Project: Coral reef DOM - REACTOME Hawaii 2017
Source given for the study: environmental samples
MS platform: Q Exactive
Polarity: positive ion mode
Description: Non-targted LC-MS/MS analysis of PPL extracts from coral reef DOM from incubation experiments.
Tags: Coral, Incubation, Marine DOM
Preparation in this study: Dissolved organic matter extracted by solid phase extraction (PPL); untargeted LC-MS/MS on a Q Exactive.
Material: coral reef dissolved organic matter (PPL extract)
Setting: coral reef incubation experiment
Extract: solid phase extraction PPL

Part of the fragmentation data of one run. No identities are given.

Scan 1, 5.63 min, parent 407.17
407.171 100
389.160 54
343.155 48
361.165 36
371.147 32
325.143 28
315.159 27
297.147 26
283.132 24
329.138 21
301.143 20
269.154 19
227.107 19
157.102 18
211.111 17
241.123 17
311.127 16
347.150 16
215.107 16
173.096 16
199.112 15
161.096 15

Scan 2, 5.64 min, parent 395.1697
395.170 100
377.160 69
331.153 65
359.150 59
313.142 48
285.148 44
271.133 43
349.166 36
229.122 32
299.127 32
243.137 30
303.159 29
267.137 29
187.112 26
253.122 26
151.075 25
257.118 24
215.107 24
317.138 24
213.091 23
243.100 23
201.090 22

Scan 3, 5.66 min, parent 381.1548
381.153 100
363.141 90
317.138 89
299.127 65
271.133 60
345.133 56
303.122 52
335.149 50
345.169 46
229.123 45
173.096 44
157.101 43
289.144 42
299.164 41
257.117 40
275.128 39
363.188 38
215.107 37
317.174 34
187.112 34
229.087 34
239.106 33

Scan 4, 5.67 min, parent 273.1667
273.167 100
202.122 20
162.055 4
157.101 2
227.108 2
185.096 2
244.120 2
228.102 2
227.144 1
255.101 1
213.128 1
256.097 1
171.117 1
213.092 1
213.055 1
199.112 1
135.080 1
171.080 1
109.065 1
245.123 1
143.085 1
91.054 1

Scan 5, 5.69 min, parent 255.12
173.086 100
255.121 96
195.101 8
177.091 7
103.033 5
237.111 5
107.085 4
223.096 4
151.075 4
181.085 4
83.086 4
121.101 4
149.096 4
209.117 3
191.106 3
93.070 3
135.080 3
81.070 3
123.081 3
145.101 3
119.086 3
163.075 3

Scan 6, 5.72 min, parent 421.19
403.182 100
357.170 85
357.134 73
403.138 65
311.164 64
385.167 64
283.132 55
329.138 53
241.123 52
375.144 52
339.159 52
315.158 51
325.144 50
173.096 49
297.148 49
375.183 47
253.122 46
269.117 46
133.101 45
269.154 45
279.138 45
297.114 44

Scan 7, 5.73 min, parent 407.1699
407.174 100
389.159 55
117.055 49
343.154 42
371.148 31
325.143 28
89.060 27
361.162 27
315.159 26
297.148 26
329.138 25
301.142 21
283.132 21
215.107 19
255.138 19
347.151 18
311.127 18
241.123 18
211.112 17
213.128 17
227.107 17
183.117 16

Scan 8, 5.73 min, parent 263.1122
129.018 100
185.081 40
143.034 37
217.123 7
119.034 7
139.002 6
101.023 6
157.013 5
245.118 4
171.029 4
157.101 4
175.112 4
203.106 4
159.117 4
161.096 3
189.091 3
199.112 3
168.074 3
143.086 3
111.008 3
133.101 3
175.075 3

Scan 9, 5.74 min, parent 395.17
395.173 100
377.160 74
331.154 73
359.149 68
313.143 60
285.148 45
271.132 43
317.138 42
303.158 37
349.166 35
299.127 34
289.142 33
257.117 30
225.128 30
253.122 30
243.138 29
199.111 29
229.122 27
171.117 27
109.065 26
341.138 25
143.086 25

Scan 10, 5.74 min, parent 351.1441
351.143 100
333.133 69
287.128 65
305.138 59
287.163 51
315.126 49
315.154 47
333.169 46
259.132 45
227.108 44
157.101 43
273.112 39
241.122 39
217.122 37
171.117 36
173.096 35
199.112 35
213.128 34
245.116 33
185.133 33
185.097 31
161.096 31

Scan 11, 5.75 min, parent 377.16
377.159 100
359.149 56
313.143 43
285.148 33
331.154 33
271.133 25
267.138 24
299.127 24
253.122 22
295.133 20
211.112 20
341.138 19
225.128 19
269.154 18
313.179 18
257.118 16
229.123 16
159.117 16
183.117 15
257.153 15
317.139 15
201.091 15

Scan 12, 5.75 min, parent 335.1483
335.149 100
317.138 50
271.132 47
289.143 45
243.137 34
229.122 28
225.128 23
299.127 23
317.175 22
157.102 21
257.118 20
215.107 19
299.163 18
171.117 17
187.112 17
201.127 17
211.112 17
145.100 16
183.117 15
227.144 15
133.101 15
185.132 15
